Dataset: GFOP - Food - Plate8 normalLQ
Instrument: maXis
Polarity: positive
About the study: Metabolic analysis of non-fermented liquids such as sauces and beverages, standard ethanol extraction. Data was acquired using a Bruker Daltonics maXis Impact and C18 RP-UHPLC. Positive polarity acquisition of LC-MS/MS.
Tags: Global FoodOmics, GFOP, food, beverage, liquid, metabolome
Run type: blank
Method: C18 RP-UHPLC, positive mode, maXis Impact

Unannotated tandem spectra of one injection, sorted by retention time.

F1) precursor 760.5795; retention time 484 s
strong (>30%): 184.074
medium (5-30%): 185.076
weak (<5%): 496.335

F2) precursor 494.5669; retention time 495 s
strong (>30%): 494.566
medium (5-30%): 363.174 307.112

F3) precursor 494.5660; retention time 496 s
strong (>30%): 494.565
medium (5-30%): 363.169 307.111 419.239 364.178

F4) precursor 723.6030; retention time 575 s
strong (>30%): 723.602
medium (5-30%): 579.538
weak (<5%): 184.077 580.535 604.539

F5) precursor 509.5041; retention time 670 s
strong (>30%): 282.277 254.249
medium (5-30%): 255.251 283.281 281.301 299.308 310.312 507.328 271.276 226.217

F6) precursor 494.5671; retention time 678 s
strong (>30%): 494.567
weak (<5%): 381.800

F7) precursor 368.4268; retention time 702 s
strong (>30%): 368.427
medium (5-30%): 324.327

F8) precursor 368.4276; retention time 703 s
strong (>30%): 368.424
medium (5-30%): 324.326 325.334

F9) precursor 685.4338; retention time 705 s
strong (>30%): 685.432
weak (<5%): 683.422

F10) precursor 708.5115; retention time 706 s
strong (>30%): 607.391 663.453 551.329 495.266 664.457 608.394 552.330
medium (5-30%): 496.272 439.204 609.399 665.457
weak (<5%): 553.343 708.509 497.271

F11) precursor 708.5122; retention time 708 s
strong (>30%): 551.328 607.388 495.265 663.458 608.394 664.456
medium (5-30%): 496.272 552.332 439.206 553.335 609.404 665.461
weak (<5%): 497.268 705.539 440.205

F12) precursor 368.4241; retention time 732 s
strong (>30%): 368.426
medium (5-30%): 324.327 325.331

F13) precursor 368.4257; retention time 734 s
strong (>30%): 368.424
medium (5-30%): 324.328 325.336

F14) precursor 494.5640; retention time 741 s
strong (>30%): 494.565
weak (<5%): 493.229 494.774

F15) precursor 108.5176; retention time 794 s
strong (>30%): 99.948 57.938 97.009 101.947 106.016 88.005 102.954 72.939 96.009
medium (5-30%): 90.947 87.001
